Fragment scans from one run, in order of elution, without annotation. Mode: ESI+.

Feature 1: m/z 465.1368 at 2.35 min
mz	I
465.1393	999
239.0941	71
462.2219	40
254.0132	35
145.0495	33
341.1485	31
383.2425	31
287.1208	29
149.0154	28
193.0399	28
283.1344	27
298.0842	26
454.2184	26
162.0862	25
133.0602	24
322.1679	24
189.1240	23
294.0773	23
347.0085	23
355.1530	23
463.1654	23
364.1912	22

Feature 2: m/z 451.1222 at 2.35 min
mz	I
451.1224	999
331.1758	87
156.0312	58
370.9716	58
140.0694	56
375.1371	53
449.2175	53
86.0986	50
433.1800	50
134.1052	48
174.0773	48
290.1230	47
219.0931	45
442.7492	45
117.0690	43
124.0743	43
345.1776	42
195.0581	40
415.2796	39
449.1414	39
213.0760	35
251.0767	35

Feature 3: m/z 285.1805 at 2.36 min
mz	I
89.0600	999
133.0868	769
283.1753	277
177.1122	240
134.0895	140
178.1160	101
90.0625	91
239.1476	86
285.1803	59
240.1535	52
195.1217	51

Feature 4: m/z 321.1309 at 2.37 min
mz	I
319.1373	999
321.1316	783
261.1350	91

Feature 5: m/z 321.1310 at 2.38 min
mz	I
319.1369	999
321.1322	147
261.1312	74

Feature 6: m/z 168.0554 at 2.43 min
mz	I
168.0557	999
139.0509	350
126.0442	206
148.0555	108
154.0555	98
84.9593	80
157.0087	61
133.0337	59
151.1027	59
146.0419	45
104.0303	43
143.9675	43
113.0993	32
113.1404	29

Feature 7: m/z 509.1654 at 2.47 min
mz	I
509.1655	999
327.2014	124
295.1367	70
239.0888	69
409.1180	64
375.2375	62
149.0864	60
195.0605	60
405.2177	59
89.0590	57
414.1911	57
421.7171	57
233.1172	54
490.1772	54
493.2017	54
125.0939	52
369.1045	52
489.2627	52
151.0326	46
110.0578	44
182.9931	44
246.0788	44

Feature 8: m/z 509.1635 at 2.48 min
mz	I
509.1647	999
429.1685	128
90.0612	86
395.2229	84
459.9342	84
415.2000	78
493.2338	70
211.0713	55
347.1740	55
490.1875	53
178.0621	52
414.9885	52
147.0554	50
197.0263	49
312.0959	47
349.1053	45
507.1692	45
507.2274	45
84.0796	44
329.1133	44
176.9484	42
314.1165	42

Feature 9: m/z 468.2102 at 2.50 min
mz	I
388.2554	999
371.2288	749
133.0880	445
89.0601	400
177.1129	391
389.2549	231
346.2030	107
368.8338	104
211.0890	84
245.1395	82
298.9705	82
83.0148	79
294.1371	76
180.1164	73
219.0805	73
244.0899	73
385.1937	73
393.2153	73
449.1611	73
451.1702	73
123.1133	70
432.2464	70

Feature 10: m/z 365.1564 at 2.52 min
mz	I
365.1577	999
363.1640	496
305.1575	48
306.1597	32

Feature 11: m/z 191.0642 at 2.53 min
mz	I
191.0652	999
182.0608	188
82.0204	161
103.0077	155
167.9708	151
161.0640	148
138.0296	114
158.9800	114
169.0541	108
134.9692	94
105.9555	91
116.9613	91
168.0547	91
128.0191	87
147.0373	77
160.9867	77
135.9769	71
149.9688	71
130.9767	54

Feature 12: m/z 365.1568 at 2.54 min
mz	I
363.1628	999
365.1574	295
305.1582	111

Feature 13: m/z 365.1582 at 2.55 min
mz	I
363.1624	999
305.1574	131
365.1597	99

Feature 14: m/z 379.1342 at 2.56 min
mz	I
377.1414	999
379.1347	942
319.1361	221
201.1222	76
320.1413	74
277.1035	63
207.0588	61
233.0707	60
347.0099	48
301.1286	47
146.1762	45
171.8140	42

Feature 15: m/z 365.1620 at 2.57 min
mz	I
363.1623	999
305.1569	125
365.1623	80

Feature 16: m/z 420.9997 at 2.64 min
mz	I
421.0040	999
419.0059	839
173.0881	181
223.0152	157
238.9770	142
281.1278	121
132.1036	115
319.0008	109
103.0568	106
248.0329	100
350.6891	100
192.0122	97
237.9582	94
242.0313	94
310.9249	91
377.2157	87
98.9815	85
120.9926	85
200.9865	85
201.0717	85
277.0718	85
331.9806	85

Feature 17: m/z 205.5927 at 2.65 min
mz	I
183.0787	999
161.0661	818
145.0180	271
163.0271	210
139.0536	206
148.0569	188
189.0423	188
126.0439	104
140.0522	70
109.0497	53
100.9892	44
174.0769	44
169.0212	43
181.0319	40
191.0522	40

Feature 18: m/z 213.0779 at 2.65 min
mz	I
213.0772	999
116.9640	279
160.9903	168
205.0171	153
183.0793	141
147.0393	101
124.0205	95
191.0665	85
160.0276	83
129.9783	64
161.0662	64
190.0621	62
146.0203	60
89.0590	58
143.9927	58
138.0256	56
174.9925	56
150.0760	52
203.0230	50
176.9867	48
184.9898	48
97.0999	46

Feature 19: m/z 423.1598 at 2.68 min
mz	I
423.1555	999
421.1658	279
251.0775	102
421.0029	71
233.0676	55
321.1286	52
207.0567	49
205.0941	38
335.0942	38
257.1005	33
117.0539	32
348.7579	30
363.1657	29
211.0416	28
220.0356	25
221.0325	25
345.2213	25
418.9243	25
132.1012	24
159.0331	24
365.0651	23
177.0442	23

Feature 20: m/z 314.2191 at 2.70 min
mz	I
297.1895	999
103.0764	507
133.0842	265
147.1007	249
89.0591	217
129.1173	167
299.2093	129
122.0992	117
179.1273	110
229.1170	110
295.2840	101
101.0617	98
269.0728	95
196.1223	88
179.1051	85
182.0899	79
134.0900	76
159.0887	76
239.0804	76
172.9708	72
265.1643	72
271.0336	69

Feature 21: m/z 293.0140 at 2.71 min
mz	I
293.0154	999
109.1007	132
221.1641	104
275.1847	101
253.0386	95
79.0569	92
159.0946	92
203.1047	92
291.1690	92
128.1084	86
157.0840	86
193.1342	86
211.1431	86
175.1116	80
247.1462	80
117.0645	77
190.0495	74
199.9507	70
102.0885	67
276.1625	64
187.0992	61
195.1434	52

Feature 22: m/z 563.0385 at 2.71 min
mz	I
293.0146	999
481.2643	357
294.0190	181
549.2645	119
482.2561	75
295.0057	74

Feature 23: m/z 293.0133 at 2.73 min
mz	I
293.0164	999
219.0703	111
270.1788	111
278.1776	103
195.1405	100
110.0574	97
193.0278	94
264.0158	91
111.1182	85
247.0634	85
249.0953	76
264.1144	76
248.1158	73
291.2003	73
213.0728	70
225.1254	70
275.1383	70
250.1072	67
202.1130	64
203.1247	62
173.0807	59
114.0589	56

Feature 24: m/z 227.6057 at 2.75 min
mz	I
205.0929	999
161.0656	754
183.0781	611
207.0534	500
189.0411	462
145.0181	381
174.0747	257
163.0287	238
124.9924	161
219.0616	126
139.0555	119
147.8398	107
203.0592	105
83.0513	96
218.1047	89
225.0181	84
162.0613	82
98.0648	77
126.0424	75
148.0574	75
181.0432	75
195.0601	72

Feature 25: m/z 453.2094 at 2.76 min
mz	I
453.2104	999
451.2174	455
393.2091	53

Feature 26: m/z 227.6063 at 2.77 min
mz	I
205.0909	999
161.0658	437
183.0785	359
207.0515	227
145.0172	187
189.0427	170
163.0285	115
126.0459	90
196.0865	77
181.0405	76
89.0626	70
225.0642	69
139.0529	68
187.0276	52
213.7919	46
161.0137	43
116.0355	41

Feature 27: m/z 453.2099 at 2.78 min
mz	I
451.2147	999
453.2108	326
393.2095	133

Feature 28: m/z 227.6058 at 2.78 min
mz	I
205.0916	999
161.0674	643
145.0175	480
189.0428	381
207.0557	370
183.0777	339
163.0275	286
139.0538	242
196.0858	141
126.0433	112
218.0936	67
186.9197	62
119.0017	59
143.0039	58
155.0697	58
124.8503	56
146.0160	56
180.0298	56
148.0552	54
100.9900	53
161.0138	53
205.0409	53

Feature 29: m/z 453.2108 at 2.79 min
mz	I
451.2148	999
393.2107	130
453.2132	129

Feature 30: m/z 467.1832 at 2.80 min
mz	I
467.1851	999
465.1946	435
407.1956	151
207.0299	67
451.0587	56
245.0436	53
217.0798	51
408.1896	51
263.0573	49
465.2847	49
79.0560	48
365.1453	45
387.1750	45
120.0872	43
399.1443	43
213.8209	42
141.9543	39
153.0649	37
285.0714	37
323.1428	37
429.1403	37
449.2033	33

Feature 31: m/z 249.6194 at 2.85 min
mz	I
227.1041	999
205.0900	369
207.0534	336
233.0712	316
161.0662	282
183.0784	258
145.0171	249
189.0449	241
163.0286	191
196.0872	161
218.0986	97
89.0598	89
174.0729	80
219.0772	48
225.0614	47
226.0678	45
237.0223	44
152.0618	42

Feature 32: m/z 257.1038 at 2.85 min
mz	I
257.1033	999
138.0328	836
160.0476	625
147.0362	558
235.0886	342
249.0416	318
182.0597	307
205.0151	267
89.0601	230
178.9970	166
226.0926	128
248.0371	104
183.0587	99
134.9805	91
158.9753	91
119.0273	85
181.0586	85
204.0765	85
233.8954	83
247.0487	80
223.0321	77
123.0646	75

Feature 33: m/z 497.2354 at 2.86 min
mz	I
497.2367	999
495.2429	445
437.2361	76

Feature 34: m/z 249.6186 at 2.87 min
mz	I
227.1056	999
205.0918	385
233.0700	353
207.0535	317
161.0646	314
189.0409	305
183.0788	263
145.0181	177
163.0272	164
139.0512	113
143.0004	85
196.0841	81
174.0719	78
124.9916	70
229.1005	56
111.0402	53
215.0620	53
206.0912	51
152.0607	50
160.0594	45

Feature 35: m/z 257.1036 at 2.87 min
mz	I
257.1039	999
160.0471	305
147.0379	243
182.0623	190
205.0177	156
125.0252	155
138.0302	155
235.0846	138
204.0707	134
249.0332	132
148.0396	124
178.9999	111
220.0867	104
134.0316	102
139.0329	102
240.1322	89
135.0304	81
198.0679	79
158.9742	77
203.0136	77
183.0610	75
188.0580	70

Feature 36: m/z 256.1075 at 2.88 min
mz	I
256.1070	999
183.0793	228
235.0914	228
204.0727	223
205.0881	210
147.0360	181
226.0871	172
161.0650	144
182.0346	130
227.0986	117
146.0406	108
203.0700	108
148.0514	106
205.0180	106
126.0305	104
159.0011	88
129.9373	82
203.0196	82
163.1114	80
135.0260	77
138.0193	77
164.1471	73

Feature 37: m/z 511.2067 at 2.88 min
mz	I
511.2080	999
251.0788	107
233.0748	102
207.0541	81
491.2522	79
342.0992	75
381.1235	75
509.2508	70
324.0645	67
486.0916	65
350.1810	63
463.1722	61
294.0752	58
337.1063	58
280.8570	54
405.7109	54
478.5226	53
128.0757	49
351.1044	49
145.0199	47
203.0999	47
261.1501	47

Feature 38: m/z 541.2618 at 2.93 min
mz	I
541.2615	999
539.2764	35
95.0692	11
188.1074	10
497.2529	9
272.1382	9
397.1502	9
385.8739	8
313.1570	7
315.8933	7
304.1563	7
535.6011	6
191.0232	6
133.0878	5
288.1585	5
504.2003	5
221.1367	5
303.1281	5
443.0259	5
173.1042	5
219.1369	5
485.2504	5

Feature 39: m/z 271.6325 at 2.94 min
mz	I
249.1175	999
161.0672	378
207.0511	325
233.0681	322
163.0284	243
251.0809	242
183.0776	235
205.0928	224
227.1055	221
189.0432	215
196.0860	192
218.0987	168
145.0179	133
139.0519	130
250.1192	129
174.0741	115
240.1092	113
89.0606	71
234.0739	67
181.0393	62
235.0698	62
193.0672	57

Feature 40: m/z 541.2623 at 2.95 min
mz	I
541.2612	999
539.2660	231
481.2621	46
481.2030	11

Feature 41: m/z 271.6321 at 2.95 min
mz	I
249.1174	999
233.0688	327
251.0786	300
207.0523	299
163.0271	276
145.0184	267
189.0437	225
227.1040	225
205.0910	208
161.0648	205
174.0738	177
183.0779	167
218.1007	145
196.0826	115
148.0567	91
139.0520	67
240.1116	57
251.1140	46
133.0849	45
208.0557	43
249.0658	41

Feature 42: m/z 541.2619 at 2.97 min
mz	I
539.2675	999
541.2633	473
481.2617	115

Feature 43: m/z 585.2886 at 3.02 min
mz	I
585.2888	999
583.3009	38
583.2526	16
105.0715	6
177.1102	6
504.2859	6
477.2698	5
312.1650	5
86.1019	5

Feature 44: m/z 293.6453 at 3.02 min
mz	I
271.1302	999
189.0452	708
277.0997	659
233.0707	534
251.0830	485
207.0536	466
249.1187	456
161.0651	373
196.0885	261
272.1323	234
205.0923	215
240.1115	192
218.0990	183
145.0200	153
163.0301	147
183.0780	138
139.0528	116
89.0598	106
205.0345	89
227.1054	86
252.0869	79
278.0919	78

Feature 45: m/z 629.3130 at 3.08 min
mz	I
629.3140	999
627.3174	24
221.1376	22
125.0936	19
315.1722	16
95.0527	14
190.0544	14
351.2083	12
477.0878	12
547.3474	12
234.0144	11
445.9449	11
131.0904	11
353.0113	10
145.0676	10
316.1118	10
221.1034	10
322.0952	10
151.0719	9
406.0623	9
246.1906	9
424.0498	9

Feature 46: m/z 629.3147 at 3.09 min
mz	I
629.3150	999
627.3281	25
315.1565	9
235.1404	8
133.0889	8
131.0847	7
285.0512	6
386.9907	6
626.2596	6
229.1599	6
390.8963	6
451.9584	6
178.8348	6
304.0875	5
455.2759	5
503.3156	5
187.1082	5
250.0614	5
288.1885	5
293.0812	5
315.6621	5
402.2484	5

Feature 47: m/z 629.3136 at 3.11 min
mz	I
629.3141	999
627.3194	563
569.3141	127
570.3268	38

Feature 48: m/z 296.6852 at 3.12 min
mz	I
89.0597	999
133.0853	848
102.0678	258
124.0805	251
177.1127	238
80.0549	158
155.0996	144
146.0930	103
221.1376	94
90.0636	90
134.0903	63
199.1264	51
164.1028	48
111.0710	46
168.1046	44

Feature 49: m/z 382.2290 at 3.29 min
mz	I
89.0600	999
133.0858	664
373.2150	417
166.0905	406
144.0770	336
188.1042	335
177.1127	296
232.1314	215
210.1172	210
373.7161	155
363.2270	128
362.7260	114
221.1387	103
90.0631	94
178.1160	81
254.1445	80
134.0903	75
359.1815	55
80.0550	44
233.0700	42
351.1976	41

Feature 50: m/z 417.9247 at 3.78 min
mz	I
89.0598	999
133.0875	608
102.0674	383
124.0809	377
155.1014	342
80.0558	320
177.1132	224
87.0425	222
111.0724	194
209.0955	133
221.1413	130
190.1241	126
134.0911	120
146.0986	100
188.1175	100
367.2186	77
224.0995	73
411.7221	73
175.0957	69
415.2097	69
219.0664	65
149.0212	61

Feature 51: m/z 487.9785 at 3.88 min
mz	I
89.0601	999
133.0871	790
177.1136	627
102.0681	261
221.1388	246
155.1019	195
80.0565	190
166.0888	133
199.1252	126
87.0454	115
265.1647	103
146.0949	86
254.1391	74
243.1525	72
232.1311	69
124.0828	68
371.2292	68
175.0958	65
266.1703	65
210.1173	62
188.1034	58
134.0859	49

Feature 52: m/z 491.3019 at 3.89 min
mz	I
133.0860	999
89.0609	826
177.1123	526
155.0993	223
221.1411	178
124.0816	177
199.1259	175
80.0551	125
146.0948	120
102.0670	102
265.1634	97
188.1032	95
87.0467	58
243.1557	50
131.0702	48
232.1292	43
489.2313	42
254.1454	40

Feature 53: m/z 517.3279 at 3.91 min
mz	I
89.0605	999
133.0869	915
177.1122	694
215.1270	363
221.1385	343
243.1509	228
155.0987	208
199.1222	173
210.1176	168
124.0828	159
265.1622	122
146.0928	120
102.0679	119
232.1335	119
254.1468	101
144.0764	84
295.6910	76
134.0889	73
219.1257	70
103.0369	70
514.3211	67
479.2926	66

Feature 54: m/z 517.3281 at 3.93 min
mz	I
89.0598	999
133.0854	759
177.1123	731
221.1396	287
102.0670	199
155.0993	195
144.0784	163
80.0554	155
199.1283	145
124.0802	143
168.1075	101
188.1037	100
178.1174	95
265.1636	93
309.1917	80
87.0478	77
243.1502	77
353.2077	75
210.1108	72
173.0808	70
166.0921	68
147.1043	66

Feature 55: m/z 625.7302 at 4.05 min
mz	I
622.0283	999
623.0299	762
540.0080	131
89.0596	121
624.0314	111
245.9376	88
177.1121	77
289.9457	76
475.9929	75
133.0857	75
247.9327	64
477.9907	64
393.9718	64
311.9452	63
413.9790	62
558.0162	62
267.9411	59
331.9502	53
274.9330	49
290.9283	49
246.9190	48
210.9188	47

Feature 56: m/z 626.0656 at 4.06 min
mz	I
623.0319	999
622.0298	191
624.0309	186
89.0602	180
133.0872	173
177.1113	101
541.0036	65
221.1386	61
540.0042	50
265.1601	43
245.9354	42
124.0794	41

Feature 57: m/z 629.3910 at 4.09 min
mz	I
133.0850	999
89.0589	904
177.1159	316
243.1528	302
221.1387	238
80.0552	201
232.1312	201
298.1677	161
620.3846	145
627.3422	139
168.1061	136
613.3406	132
219.1376	126
624.3644	122
95.0900	112
121.0642	112
109.0688	108
134.0900	103
167.1066	103
254.1448	103
265.1772	101
410.2582	101

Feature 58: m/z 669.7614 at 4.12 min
mz	I
133.0861	999
89.0612	525
177.1115	438
155.1000	310
243.1558	273
664.4269	250
265.1685	188
221.1398	168
669.7654	165
87.0455	155
102.0689	148
81.0356	136
124.0796	123
119.0882	117
199.1297	114
144.0790	106
353.2283	106
175.0979	102
664.7449	99
134.0894	98
210.1163	98
190.1180	93

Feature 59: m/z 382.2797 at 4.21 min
mz	I
347.2451	999
365.2516	420
197.1552	294
153.1267	185
195.1236	111
215.1656	100
366.2579	88
135.1151	81
133.0844	77
204.1767	75
348.2444	75
367.2659	75
89.0581	72
259.1893	72
312.6774	70
341.1768	67
97.0700	64
349.0044	55
253.1276	52
267.0006	50
335.1028	50
246.1140	49

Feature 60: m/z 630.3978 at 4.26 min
mz	I
133.0872	999
89.0593	895
199.1339	502
630.4053	470
177.1152	268
102.0678	202
221.1406	197
243.1549	191
394.2139	175
144.0777	172
383.7454	169
166.0769	161
111.0786	158
133.0672	156
155.1014	150
569.3157	150
80.0561	145
324.1954	139
353.2116	139
190.1263	134
374.2262	131
568.6625	128

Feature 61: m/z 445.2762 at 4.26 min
mz	I
445.2798	999
385.2568	74
395.0925	64
153.0532	62
428.3311	62
79.0523	60
323.2350	60
325.1264	60
421.1188	60
95.0515	56
244.1353	56
124.0813	54
127.1137	54
426.1140	54
443.5046	54
133.0867	50
178.1131	48
233.1696	48
257.0736	48
285.1647	48
429.3323	48
120.0814	46

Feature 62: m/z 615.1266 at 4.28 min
mz	I
133.0858	999
180.1008	696
89.0605	646
221.1354	490
613.2358	376
243.1558	286
305.1918	246
314.8643	223
155.0976	220
87.0455	196
309.1933	176
132.0891	153
376.8253	150
551.2861	150
299.1615	146
582.6159	146
177.1073	143
135.0819	140
447.2623	140
95.0474	133
607.8345	133
229.1450	130

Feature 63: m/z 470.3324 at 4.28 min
mz	I
435.2917	999
453.3097	752
470.3389	526
197.1544	510
135.1166	255
133.0852	236
454.3222	220
468.2048	201
177.1071	193
436.3004	191
153.1311	172
89.0614	148
192.1270	118
215.1730	115
435.2217	115
146.0950	105
349.1983	99
86.0952	94
251.0905	94
199.1271	91
171.1416	89
219.1615	89

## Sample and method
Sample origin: Homo sapiens
Instrument: maXis impact HD
Material: stool (fecal swab)
Extract: 90% ethanol-water
Method: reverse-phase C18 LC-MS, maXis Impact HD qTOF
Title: American Gut Phase 1 - Metabolomics
Tags: human, stool, fecal, metabolome
MassIVE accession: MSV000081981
